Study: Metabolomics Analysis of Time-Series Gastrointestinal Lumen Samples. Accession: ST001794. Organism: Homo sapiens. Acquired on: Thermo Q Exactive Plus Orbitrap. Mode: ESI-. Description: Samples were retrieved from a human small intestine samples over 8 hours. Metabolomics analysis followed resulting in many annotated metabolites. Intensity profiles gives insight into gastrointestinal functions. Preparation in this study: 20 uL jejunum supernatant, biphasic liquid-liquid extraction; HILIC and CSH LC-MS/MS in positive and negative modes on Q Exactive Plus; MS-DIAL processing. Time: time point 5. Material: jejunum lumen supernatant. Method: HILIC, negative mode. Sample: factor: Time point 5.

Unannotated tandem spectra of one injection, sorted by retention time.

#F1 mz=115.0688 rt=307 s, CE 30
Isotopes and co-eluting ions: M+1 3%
m/z (Th)  Abund %
59.012  2
87.007  1
109.893  1
115.069  100

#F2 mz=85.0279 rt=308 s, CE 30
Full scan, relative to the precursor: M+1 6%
m/z (Th)  Abund %
55.017  100
57.033  48
85.028  28

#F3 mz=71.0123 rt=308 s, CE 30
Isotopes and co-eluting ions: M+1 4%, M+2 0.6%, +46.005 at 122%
m/z (Th)  Abund %
53.002  13
68.997  4
71.012  100

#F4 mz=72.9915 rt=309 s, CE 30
m/z (Th)  Abund %
51.087  9
56.949  8
57.806  9
59.892  10
60.301  11
72.991  100

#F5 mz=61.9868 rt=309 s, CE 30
m/z (Th)  Abund %
61.987  100

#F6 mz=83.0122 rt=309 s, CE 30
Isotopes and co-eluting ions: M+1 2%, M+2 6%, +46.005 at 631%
m/z (Th)  Abund %
55.017  68
72.226  7
83.012  100

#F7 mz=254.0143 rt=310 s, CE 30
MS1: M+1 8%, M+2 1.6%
m/z (Th)  Abund %
61.987  100

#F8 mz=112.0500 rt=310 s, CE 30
m/z (Th)  Abund %
58.780  3
67.690  4
71.863  3
80.662  4
84.016  8
112.050  100

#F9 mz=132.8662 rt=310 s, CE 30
m/z (Th)  Abund %
71.012  2
115.002  2
116.847  1
132.866  100

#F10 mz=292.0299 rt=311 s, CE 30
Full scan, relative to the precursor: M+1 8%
m/z (Th)  Abund %
72.991  100
100.002  70
108.990  6
278.142  6

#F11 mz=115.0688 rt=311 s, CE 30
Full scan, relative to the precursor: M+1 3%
m/z (Th)  Abund %
59.012  5
87.007  6
115.069  100

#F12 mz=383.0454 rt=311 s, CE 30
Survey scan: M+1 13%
m/z (Th)  Abund %
56.936  37
173.009  51
191.055  100
321.237  41

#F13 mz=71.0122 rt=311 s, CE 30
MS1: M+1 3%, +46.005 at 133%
m/z (Th)  Abund %
53.002  14
68.032  1
68.997  4
71.012  100

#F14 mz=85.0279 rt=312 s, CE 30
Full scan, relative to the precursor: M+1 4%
m/z (Th)  Abund %
50.205  14
55.017  100
55.607  18
57.033  64
75.449  14
85.028  32

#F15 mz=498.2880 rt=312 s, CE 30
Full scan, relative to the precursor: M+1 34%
m/z (Th)  Abund %
388.241  1
474.160  1
498.287  100

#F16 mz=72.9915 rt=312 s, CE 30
m/z (Th)  Abund %
61.601  12
61.682  12
69.444  14
72.992  100

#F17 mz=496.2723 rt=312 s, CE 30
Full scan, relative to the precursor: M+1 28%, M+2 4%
m/z (Th)  Abund %
124.065  1
124.074  1
340.720  1
496.272  100

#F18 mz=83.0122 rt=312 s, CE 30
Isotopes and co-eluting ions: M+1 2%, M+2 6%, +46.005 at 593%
m/z (Th)  Abund %
55.017  69
69.600  7
83.012  100

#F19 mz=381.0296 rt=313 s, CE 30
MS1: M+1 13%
m/z (Th)  Abund %
59.012  100
73.027  64
89.023  75
106.888  56
152.190  61
173.073  60
224.157  55
337.200  65

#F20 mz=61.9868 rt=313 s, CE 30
m/z (Th)  Abund %
61.987  100

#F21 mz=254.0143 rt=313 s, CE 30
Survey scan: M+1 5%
m/z (Th)  Abund %
61.987  100

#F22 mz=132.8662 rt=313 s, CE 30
m/z (Th)  Abund %
71.012  1
111.121  1
115.002  1
132.866  100

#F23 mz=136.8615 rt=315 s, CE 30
m/z (Th)  Abund %
85.917  1
136.861  100

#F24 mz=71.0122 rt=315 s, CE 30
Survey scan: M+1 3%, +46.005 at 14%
m/z (Th)  Abund %
53.002  12
54.054  1
68.997  3
71.012  100

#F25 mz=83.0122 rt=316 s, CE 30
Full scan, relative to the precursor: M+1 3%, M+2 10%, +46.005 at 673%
m/z (Th)  Abund %
55.017  100
56.009  10
56.931  15
83.012  84

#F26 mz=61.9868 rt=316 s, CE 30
m/z (Th)  Abund %
61.987  100

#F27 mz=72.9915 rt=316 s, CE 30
m/z (Th)  Abund %
69.419  17
72.992  100

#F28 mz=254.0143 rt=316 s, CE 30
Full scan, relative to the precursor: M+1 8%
m/z (Th)  Abund %
61.987  100

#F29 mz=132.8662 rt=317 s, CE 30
m/z (Th)  Abund %
72.991  1
75.887  1
88.952  1
115.002  1
132.866  100

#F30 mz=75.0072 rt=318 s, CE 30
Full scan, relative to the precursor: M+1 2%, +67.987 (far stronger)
m/z (Th)  Abund %
50.130  12
70.041  12
75.007  100

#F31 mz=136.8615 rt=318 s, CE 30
m/z (Th)  Abund %
51.015  2
136.861  100

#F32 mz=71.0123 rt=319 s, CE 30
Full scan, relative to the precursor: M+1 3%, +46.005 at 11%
m/z (Th)  Abund %
53.002  11
68.996  4
71.012  100

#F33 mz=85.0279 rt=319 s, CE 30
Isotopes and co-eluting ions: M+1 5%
m/z (Th)  Abund %
55.017  100
57.033  69
61.599  43
62.419  49
66.438  44
85.028  69

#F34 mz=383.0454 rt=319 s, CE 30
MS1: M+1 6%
m/z (Th)  Abund %
78.021  40
189.822  54
191.054  100
234.762  45

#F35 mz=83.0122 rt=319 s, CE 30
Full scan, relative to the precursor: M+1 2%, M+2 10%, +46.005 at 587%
m/z (Th)  Abund %
55.017  90
68.295  14
69.742  15
75.699  15
78.034  14
83.012  100

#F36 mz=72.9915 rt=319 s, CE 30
m/z (Th)  Abund %
50.358  14
52.472  12
57.800  11
65.952  15
72.992  100

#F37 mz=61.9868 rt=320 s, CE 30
m/z (Th)  Abund %
61.987  100

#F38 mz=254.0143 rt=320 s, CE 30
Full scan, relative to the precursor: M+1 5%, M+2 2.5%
m/z (Th)  Abund %
61.987  100
200.739  3

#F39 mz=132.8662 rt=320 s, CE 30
m/z (Th)  Abund %
71.012  2
72.992  1
75.008  1
96.074  1
115.003  2
132.866  100

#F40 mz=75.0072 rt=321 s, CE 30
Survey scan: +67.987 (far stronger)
m/z (Th)  Abund %
63.421  14
70.175  13
72.250  17
75.007  100
